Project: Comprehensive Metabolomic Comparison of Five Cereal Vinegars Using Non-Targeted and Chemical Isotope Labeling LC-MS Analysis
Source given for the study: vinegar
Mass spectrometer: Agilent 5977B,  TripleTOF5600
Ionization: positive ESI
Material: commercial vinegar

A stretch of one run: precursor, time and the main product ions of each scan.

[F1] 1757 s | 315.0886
282.0543 999
169.8681 200
158.8903 677
130.8996 88
86.0938 71
84.9570 212
58.0810 58
58.0665 234
55.9340 172

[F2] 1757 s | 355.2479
295.8810 581
267.0145 138
267.0011 214
254.8848 404
250.9800 207
247.0623 398
247.0434 531
243.0504 132
168.8662 110
167.0874 436
165.0638 976
152.0553 312
107.0544 87
73.0475 999

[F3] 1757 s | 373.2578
357.0642 697
355.0855 35
355.0639 82
283.0462 219
282.0474 83
268.9980 999
268.0012 183
267.0189 122
266.9998 299
252.9668 424
251.9647 148
250.9930 113
250.9734 201
248.9959 29
248.9811 44
240.9658 39
224.9404 74
223.9299 37
207.0309 67
192.9986 56
180.9580 42
178.9676 37
147.0685 38
133.0078 50
111.0436 39
75.0475 32
75.0420 56
73.0483 349

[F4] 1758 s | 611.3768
611.3740 999
578.1241 68
416.0331 130
401.9784 220
401.0001 57
385.9837 56
384.9489 42
356.0719 863
355.0643 668
327.9613 39
326.9556 205
282.0510 208
281.0515 184
281.0350 119
268.9886 58
268.0070 168
267.9899 58
267.0080 58
266.9946 156
251.9587 56
250.9807 45
250.9594 34
248.9948 45
222.0896 180
221.0829 248
148.0662 43
147.0618 64
73.0433 42

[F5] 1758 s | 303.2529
285.2987 214
262.8602 411
218.0642 374
176.8844 421
172.8620 999
158.9179 80
156.8892 79
143.8588 228
140.9199 301
133.0999 219
123.1208 281
95.0907 494
84.9602 642
83.0859 231
79.0563 169
69.0724 158
67.0580 78
57.0750 478
55.0561 282

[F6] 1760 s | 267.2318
250.9666 177
184.8851 714
180.9589 33
178.9635 55
174.8970 87
174.8773 71
169.0061 32
165.0999 32
161.0143 42
160.9910 42
156.8881 999
149.0595 358
134.0910 29
105.0330 241
101.0599 33
98.9858 687
95.0854 48
91.0527 47
86.9597 31
84.9593 46
81.0713 60
80.9740 93
77.0395 127
77.0013 29
67.0572 54
56.9663 193
55.9361 53
51.0280 30

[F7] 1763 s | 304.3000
262.8568 372
212.2356 111
174.8751 65
172.8635 999
161.8633 188
144.8639 238
143.8580 831
128.8642 434
127.8617 112
91.0560 360
91.0480 47
72.9399 295
69.0723 246
58.0703 38
55.9336 74

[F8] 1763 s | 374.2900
358.0594 999
295.2209 338
284.0567 248
279.2230 254
269.9987 367
269.0083 483
268.9861 322
267.9952 241
266.0166 80
255.2273 800
253.9696 313
252.9657 277
250.9738 700
155.1125 584
155.0997 245
81.0691 137
75.0436 213
74.0530 85
73.0491 432
67.0594 121
67.0530 40

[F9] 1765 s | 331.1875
313.0942 46
313.0580 91
313.0316 592
241.0456 60
230.8955 274
195.0485 216
176.9811 103
139.0556 182
98.9854 999
80.9770 313

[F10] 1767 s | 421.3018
363.1145 290
339.2079 491
301.1523 264
295.0208 392
259.1603 797
247.1613 479
149.0222 325
130.1015 261
130.0853 999

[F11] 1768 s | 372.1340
356.0701 850
340.0478 34
340.0322 34
286.0049 82
282.0553 158
282.0340 90
281.0575 153
269.9862 55
267.9980 999
266.9968 449
266.1505 30
266.0197 157
265.0121 30
251.9693 471
250.9700 181
249.9888 184
248.9930 74
223.9338 55
222.9285 151
207.9962 105
207.0361 26
191.0027 82
148.0638 46
134.0107 28
133.0102 42
129.0580 63
74.0506 121
73.0480 364

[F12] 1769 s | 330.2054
330.2025 998
270.8718 329
256.1745 999
256.1571 559
247.8819 472
214.1213 219
200.1089 671
200.0997 212
200.0901 353
188.1068 137
186.1291 204
172.8625 263
145.1055 120
130.0616 171
128.0591 170
98.9848 422
91.0560 238
84.9609 69
74.9356 43
73.0480 43
67.0578 204
57.0767 113

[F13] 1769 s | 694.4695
677.4661 108
677.4384 999
271.1483 68
221.1404 200
149.0952 101
149.0814 51
131.0723 95
101.0643 83

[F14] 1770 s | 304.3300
212.2375 723
91.0554 999
65.0406 74
58.0682 207

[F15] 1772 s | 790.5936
790.5911 999
773.5505 112
773.4471 64
465.3416 25
233.1826 44
175.1353 180
117.0906 62
59.0538 40

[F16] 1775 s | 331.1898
313.0447 104
313.0180 135
295.0165 65
252.9152 181
241.0493 118
195.0406 212
176.9919 180
174.9958 201
168.0595 197
119.0809 125
100.9841 229
98.9839 999
55.0616 28

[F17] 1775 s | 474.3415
457.3240 124
392.1515 266
369.1451 111
365.2730 502
365.2455 110
351.1380 999
351.1210 996
240.9912 45
163.1120 111
147.1046 70
73.0672 25

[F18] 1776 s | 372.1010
356.0795 691
356.0580 308
282.0528 302
282.0421 55
281.0555 55
269.9876 54
269.9668 188
268.0041 999
267.0041 560
266.0358 213
251.9704 697
250.9845 78
250.9636 362
249.9928 258
207.0394 47
149.0453 100
148.0669 60
147.0649 109
133.0105 57
101.0640 49
74.0487 134
73.0484 341
57.0718 25
55.0568 48

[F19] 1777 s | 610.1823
610.1863 537
489.0411 31
415.0305 176
400.9819 173
384.9407 54
371.1004 67
355.0681 999
341.0117 38
326.9663 213
281.0482 296
266.9937 333
265.0211 45
221.0804 180
205.0532 30
147.0659 38
147.0596 38
73.0470 71

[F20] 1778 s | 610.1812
610.1863 346
489.0554 53
415.0455 98
400.9920 249
400.9723 105
371.1154 93
355.0675 999
326.9678 153
281.0516 356
268.9800 66
266.9964 528
265.0309 39
265.0045 26
248.9887 25
221.0841 191
207.0318 69
207.0257 46
147.0666 116
73.0493 103

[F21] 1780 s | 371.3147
355.0734 393
339.0433 28
285.0117 57
281.0526 231
268.9785 115
267.0003 999
265.0262 89
265.0095 67
250.9682 464
248.9904 196
222.9324 153
207.0410 27
207.0275 22
207.0000 30
205.0059 22
191.0017 83
178.9622 96
149.0457 32
133.0091 46
129.0551 41
111.0428 52
73.0496 248
71.0871 24

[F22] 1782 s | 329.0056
176.9837 55
98.9856 999
80.9750 56

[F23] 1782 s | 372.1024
356.0660 589
355.1078 91
282.0540 30
282.0407 81
281.0534 161
269.9822 39
267.9952 999
267.0007 254
266.9832 185
266.0156 206
251.9635 343
250.9693 247
249.9884 304
248.9913 57
208.0330 121
205.0163 52
192.9792 50
149.0431 29
129.0533 95
101.0569 24
74.0508 41
73.0480 379
57.0696 36

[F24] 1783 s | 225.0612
209.0307 999
193.0009 704
177.9751 78
177.9596 52
166.9752 151
113.9384 21
105.0322 80

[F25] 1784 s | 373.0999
357.0853 133
357.0733 133
283.0488 158
270.9909 116
268.9974 999
267.9980 173
267.0275 58
267.0167 115
267.0051 77
252.9689 803
251.9664 37
250.9791 298
214.9224 69
180.9731 63
178.9682 63
75.0433 244
73.0491 412

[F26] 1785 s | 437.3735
403.3226 999
403.3042 666
384.3218 780
357.3108 502
247.2087 626
149.0252 243
95.0812 388
81.0684 239

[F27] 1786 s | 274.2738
274.2722 999
256.2649 251
201.0457 539
183.0336 40
173.0515 77
171.0435 51
158.8921 25
154.0780 49
140.9198 23
128.0605 89
106.0761 20
71.0857 12
70.0679 66
51.0244 28

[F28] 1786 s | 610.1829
610.1882 557
489.0773 83
415.0345 107
400.9895 68
400.9660 75
384.9368 44
355.0660 999
326.9770 61
281.0549 308
267.0141 61
267.0016 257
265.0107 24
239.0931 35
221.0830 245
207.0329 76
147.0659 50
73.0486 71

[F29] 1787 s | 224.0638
210.0094 109
208.0305 999
207.0248 72
192.9931 52
191.9980 459
190.9937 35
190.0266 87
165.9811 49
163.9708 113
141.9333 90
137.9607 103
134.0161 22
133.0201 43
120.0011 28
118.0213 55
105.9810 39
96.9396 87
84.9610 35
84.9359 35
76.0230 33

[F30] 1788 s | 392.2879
359.0546 49
351.1259 121
150.0252 604
149.0231 999
121.0306 85
71.0903 98
